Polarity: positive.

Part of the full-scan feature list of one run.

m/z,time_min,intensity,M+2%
473.326,14.95,9.1e0,-
639.629,14.95,8.1e0,-
136.021,14.95,8.1e0,-
622.620,14.96,2.3e1,-
452.392,14.96,1.5e1,-
614.567,14.96,1.5e1,-
215.886,14.96,1.3e1,-
558.512,14.97,1.4e1,-
284.914,14.98,4.7e1,-
602.571,14.98,2.0e1,-
111.122,14.98,7.1e0,-
592.582,14.98,3.1e1,-
664.661,14.98,1.3e1,-
519.471,14.98,1.1e1,-
239.892,14.98,6.1e0,-
508.481,14.99,3.1e1,-
674.644,14.99,2.1e1,-
146.977,14.99,1.7e1,-
547.489,14.99,1.6e1,-
686.641,14.99,1.4e1,-
581.574,14.99,1.2e1,-
505.468,14.99,1.0e1,-
142.989,15.00,3.6e1,-
646.627,15.00,1.9e1,-
100.956,15.00,1.5e1,-
287.905,15.00,1.0e1,-
545.498,15.00,1.0e1,-
528.426,15.00,9.1e0,-
241.883,15.01,4.2e1,-
494.464,15.01,2.9e1,-
244.887,15.01,2.0e1,-
628.572,15.01,1.3e1,-
688.660,15.01,1.0e1,-
578.563,15.02,3.3e1,-
256.913,15.02,2.8e1,-
676.682,15.02,1.4e1,-
167.990,15.02,1.3e1,-
110.522,15.02,8.1e0,-
485.277,15.03,1.5e1,-
101.969,15.03,1.4e1,-
663.664,15.03,1.3e1,-
524.514,15.04,3.4e1,-
554.562,15.04,2.4e1,-
651.655,15.04,1.3e1,-
159.967,15.04,9.1e0,-
715.198,15.04,1.4e1,-
495.474,15.04,1.4e1,-
311.256,15.04,9.1e0,-
144.979,15.05,5.1e1,-
554.556,15.05,3.0e1,-
568.585,15.05,2.4e1,-
624.649,15.05,2.3e1,-
556.583,15.05,1.2e1,-
556.444,15.05,1.1e1,-
594.592,15.06,2.9e1,-
182.188,15.06,1.8e1,-
536.516,15.07,4.2e1,-
494.814,15.07,3.3e1,-
662.647,15.07,1.8e1,-
183.965,15.07,1.2e1,-
658.637,15.07,1.2e1,-
165.990,15.08,5.0e1,-
566.557,15.08,3.0e1,-
574.531,15.08,2.6e1,-
506.472,15.08,2.2e1,-
167.984,15.08,1.9e1,-
637.643,15.08,1.7e1,-
110.968,15.08,1.2e1,-
608.603,15.09,3.2e1,-
618.603,15.09,2.5e1,-
338.336,15.09,2.2e1,-
140.959,15.09,1.7e1,-
688.671,15.09,1.4e1,-
128.955,15.09,8.1e0,-
622.634,15.09,2.8e1,-
530.474,15.09,1.9e1,-
354.939,15.09,1.6e1,-
111.276,15.09,1.2e1,-
484.367,15.09,7.7e0,-
101.071,15.10,5.1e1,-
100.960,15.10,2.7e1,-
113.516,15.10,1.4e1,-
702.688,15.10,1.2e1,-
284.910,15.11,4.8e1,-
241.885,15.11,3.8e1,-
540.551,15.11,3.4e1,-
638.639,15.11,1.9e1,-
660.624,15.11,1.8e1,-
492.440,15.11,1.8e1,-
633.608,15.11,1.5e1,-
644.597,15.11,1.5e1,-
559.484,15.11,1.4e1,-
666.686,15.11,1.3e1,-
187.985,15.11,1.3e1,-
546.498,15.12,3.2e1,-
526.527,15.12,2.6e1,-
101.964,15.12,2.2e1,-
595.606,15.12,1.7e1,-
497.483,15.12,1.6e1,-
686.659,15.12,1.2e1,-
641.108,15.12,1.2e1,-
110.971,15.12,1.2e1,-
538.194,15.12,1.1e1,-
546.507,15.13,2.5e1,-
156.992,15.13,2.5e1,-
656.596,15.13,1.5e1,-
137.967,15.13,1.5e1,-
510.501,15.14,4.2e1,-
117.961,15.14,3.0e1,-
576.538,15.14,3.0e1,-
596.604,15.14,2.8e1,-
302.976,15.14,2.4e1,-
621.605,15.14,1.8e1,-
182.192,15.14,1.5e1,-
538.524,15.15,4.2e1,-
604.575,15.15,3.8e1,-
494.470,15.15,2.6e1,-
532.467,15.15,2.0e1,-
112.970,15.15,1.6e1,-
533.485,15.15,1.6e1,-
147.951,15.15,1.3e1,-
661.662,15.15,1.6e1,-
523.489,15.15,1.5e1,-
514.524,15.15,1.4e1,-
188.979,15.15,1.1e1,-
146.982,15.16,2.9e1,-
549.517,15.16,2.3e1,-
662.662,15.16,2.2e1,-
686.653,15.16,1.4e1,-
622.622,15.17,3.1e1,-
244.886,15.17,2.8e1,-
649.635,15.17,1.4e1,-
514.538,15.17,1.3e1,-
125.967,15.17,1.2e1,-
110.018,15.18,4.6e1,-
541.202,15.18,4.3e1,-
101.009,15.18,4.2e1,-
534.506,15.18,3.6e1,-
286.903,15.18,2.7e1,-
519.470,15.18,1.3e1,-
632.611,15.19,3.7e1,-
676.674,15.19,1.9e1,-
543.215,15.19,1.4e1,-
470.471,15.19,1.4e1,-
499.500,15.19,1.2e1,-
538.535,15.20,5.1e1,-
256.918,15.20,3.0e1,-
579.549,15.20,2.6e1,-
102.508,15.20,1.7e1,-
569.589,15.20,1.6e1,-
547.503,15.20,1.6e1,-
429.312,15.20,1.4e1,-
558.506,15.20,1.3e1,-
158.992,15.20,1.0e1,-
496.484,15.20,3.5e1,-
512.514,15.20,2.6e1,-
314.272,15.20,2.2e1,-
178.992,15.20,1.5e1,-
511.507,15.20,1.5e1,-
391.317,15.20,1.2e1,-
698.649,15.20,9.1e0,-
313.906,15.21,2.2e1,-
369.298,15.21,1.5e1,-
559.505,15.21,1.3e1,-
636.638,15.22,2.8e1,-
646.621,15.22,2.6e1,-
506.478,15.22,2.3e1,-
525.510,15.22,2.2e1,-
609.593,15.22,1.8e1,-
651.654,15.22,1.8e1,-
617.575,15.22,1.4e1,-
508.486,15.23,3.9e1,-
644.603,15.23,3.2e1,-
113.964,15.23,3.1e1,-
537.522,15.23,2.2e1,-
518.475,15.23,2.0e1,-
507.469,15.23,1.2e1,-
111.786,15.23,9.2e0,-
165.989,15.24,5.0e1,-
592.583,15.24,4.2e1,-
606.591,15.24,3.4e1,-
646.621,15.24,2.6e1,-
637.638,15.24,2.3e1,-
117.965,15.24,2.3e1,-
589.543,15.24,1.7e1,-
207.012,15.24,1.2e1,-
520.492,15.25,3.4e1,-
568.574,15.25,3.2e1,-
109.522,15.25,1.3e1,-
500.502,15.25,1.3e1,-
710.666,15.25,9.6e0,-
541.210,15.25,3.8e1,-
638.634,15.25,2.5e1,-
336.314,15.25,1.6e1,-
667.652,15.25,1.1e1,-
464.416,15.25,1.0e1,-
101.507,15.26,5.0e1,-
562.525,15.26,5.0e1,-
526.520,15.26,3.5e1,-
509.480,15.26,1.9e1,-
101.009,15.27,3.9e1,-
100.959,15.27,3.0e1,-
574.529,15.27,3.0e1,-
101.967,15.27,1.9e1,-
523.506,15.27,1.7e1,-
514.531,15.27,1.5e1,-
125.973,15.27,1.3e1,-
927.234,15.27,1.2e1,-
354.936,15.27,9.1e0,-
338.342,15.28,3.0e1,-
484.485,15.28,2.4e1,-
547.506,15.28,1.7e1,-
673.568,15.28,1.1e1,-
341.263,15.28,8.1e0,-
564.543,15.29,4.5e1,-
608.616,15.29,3.9e1,-
660.649,15.29,2.8e1,-
553.543,15.29,2.6e1,-
506.466,15.29,2.2e1,-
578.556,15.30,4.4e1,-
241.887,15.30,2.9e1,-
577.552,15.30,2.6e1,-
103.957,15.30,2.2e1,-
666.665,15.30,2.0e1,-
576.540,15.31,4.1e1,-
572.513,15.31,2.5e1,-
124.962,15.31,1.4e1,-
588.554,15.31,3.2e1,-
575.525,15.31,1.9e1,-
670.635,15.31,1.5e1,-
604.574,15.32,4.3e1,-
534.496,15.32,4.2e1,-
620.601,15.32,3.9e1,-
636.639,15.32,3.7e1,-
574.536,15.32,3.3e1,-
549.510,15.32,2.4e1,-
591.564,15.32,2.2e1,-
142.989,15.33,4.4e1,-
540.534,15.33,4.2e1,-
676.642,15.33,2.2e1,-
642.586,15.33,1.8e1,-
453.786,15.34,4.2e1,-
508.476,15.34,3.1e1,-
117.960,15.34,2.6e1,-
509.484,15.34,2.3e1,-
525.511,15.34,2.2e1,-
224.991,15.34,1.3e1,-
185.991,15.34,1.2e1,-
580.573,15.35,5.1e1,-
554.557,15.35,4.4e1,-
578.566,15.35,4.3e1,-
602.560,15.35,3.6e1,-
646.630,15.35,2.6e1,-
600.549,15.35,2.4e1,-
715.192,15.35,2.3e1,-
579.562,15.35,2.2e1,-
682.612,15.35,1.4e1,-
158.960,15.35,1.1e1,-
163.989,15.35,9.1e0,-
552.549,15.36,5.2e1,-
610.620,15.36,3.8e1,-
146.981,15.36,3.3e1,-
624.641,15.36,3.2e1,-
549.524,15.36,2.5e1,-
114.014,15.36,2.4e1,-
651.655,15.36,2.1e1,-
511.496,15.36,2.0e1,-
183.962,15.36,1.8e1,-
302.901,15.36,1.4e1,-
654.593,15.36,1.3e1,-
622.622,15.36,4.6e1,-
114.016,15.36,3.7e1,-
644.606,15.36,2.6e1,-
647.623,15.36,1.8e1,-
470.476,15.36,1.7e1,-
536.517,15.37,4.9e1,-
101.965,15.37,2.0e1,-
507.478,15.37,1.1e1,-
496.479,15.38,3.8e1,-
484.476,15.38,2.6e1,-
603.563,15.38,2.3e1,-
662.665,15.38,2.3e1,-
583.603,15.38,2.1e1,-
422.368,15.38,1.6e1,-
705.712,15.38,8.1e0,-
453.782,15.39,4.3e1,-
623.622,15.39,2.6e1,-
635.635,15.39,2.1e1,-
481.438,15.39,1.7e1,-
690.674,15.39,1.7e1,-
493.459,15.39,1.5e1,-
136.022,15.39,1.5e1,-
597.490,15.39,7.3e0,-
566.549,15.40,4.9e1,-
636.630,15.40,3.4e1,-
648.641,15.40,3.3e1,-
680.685,15.40,2.3e1,-
167.988,15.40,1.8e1,-
479.408,15.40,1.4e1,-
576.549,15.41,4.3e1,-
510.493,15.41,4.2e1,-
546.494,15.41,4.1e1,-
620.614,15.41,4.0e1,-
568.569,15.41,3.3e1,-
551.535,15.41,2.9e1,-
544.472,15.41,1.8e1,-
679.689,15.41,1.6e1,-
111.279,15.41,9.1e0,-
616.578,15.42,2.6e1,-
494.799,15.42,2.4e1,-
645.622,15.42,1.9e1,-
110.929,15.42,1.0e1,-
145.957,15.42,4.8e1,-
661.636,15.42,2.0e1,-
247.882,15.42,1.7e1,-
627.554,15.42,1.5e1,-
570.480,15.42,1.3e1,-
452.420,15.42,1.1e1,-
526.525,15.43,4.7e1,-
632.616,15.43,3.7e1,-
674.668,15.43,2.6e1,-
656.604,15.43,2.0e1,-
625.644,15.43,1.9e1,-
182.188,15.43,1.9e1,-
113.516,15.43,1.4e1,-
629.608,15.43,1.2e1,-
131.529,15.43,7.1e0,-
548.516,15.44,4.6e1,-
510.502,15.44,4.0e1,-
494.469,15.44,3.5e1,-
146.978,15.44,3.2e1,-
575.535,15.44,2.8e1,-
579.558,15.44,2.8e1,-
677.684,15.44,1.6e1,-
569.579,15.44,1.3e1,-
541.556,15.45,2.2e1,-
185.984,15.45,1.3e1,-
427.315,15.45,1.2e1,-
498.500,15.46,3.2e1,-
651.639,15.46,1.8e1,-
527.538,15.46,1.5e1,-
246.878,15.46,1.2e1,-
300.876,15.46,1.0e1,-
512.513,15.47,4.3e1,-
563.524,15.47,3.0e1,-
605.591,15.47,2.3e1,-
542.549,15.47,2.1e1,-
101.960,15.47,1.5e1,-
665.670,15.47,1.4e1,-
497.484,15.47,1.2e1,-
102.090,15.47,9.8e0,-
522.497,15.47,5.0e1,-
539.533,15.47,2.9e1,-
593.584,15.48,3.4e1,-
241.883,15.48,2.3e1,-
137.964,15.48,1.9e1,-
618.599,15.49,4.3e1,-
165.991,15.49,3.9e1,-
596.606,15.49,3.8e1,-
551.526,15.49,3.7e1,-
571.501,15.49,1.2e1,-
689.689,15.49,1.2e1,-
113.517,15.49,1.0e1,-
172.989,15.49,1.0e1,-
535.485,15.50,2.3e1,-
167.985,15.50,1.6e1,-
570.603,15.50,1.4e1,-
158.961,15.50,1.1e1,-
586.517,15.51,2.4e1,-
182.190,15.51,2.1e1,-
661.638,15.51,1.9e1,-
486.492,15.51,1.6e1,-
726.659,15.51,1.5e1,-
102.087,15.51,1.1e1,-
622.614,15.52,4.4e1,-
609.610,15.52,3.1e1,-
567.568,15.52,2.9e1,-
528.532,15.52,2.0e1,-
587.522,15.52,1.6e1,-
648.634,15.53,4.3e1,-
636.646,15.53,3.8e1,-
650.647,15.53,3.5e1,-
678.687,15.53,2.4e1,-
507.458,15.53,1.9e1,-
559.504,15.53,1.3e1,-
178.991,15.53,1.0e1,-
484.487,15.53,2.7e1,-
600.540,15.53,2.6e1,-
648.643,15.54,4.6e1,-
579.566,15.54,3.8e1,-
662.653,15.54,3.6e1,-
672.638,15.54,2.6e1,-
583.609,15.54,1.8e1,-
461.370,15.54,9.1e0,-
188.970,15.54,7.1e0,-
664.666,15.55,4.4e1,-
660.638,15.55,3.0e1,-
532.483,15.55,2.3e1,-
468.450,15.55,2.3e1,-
542.566,15.55,2.1e1,-
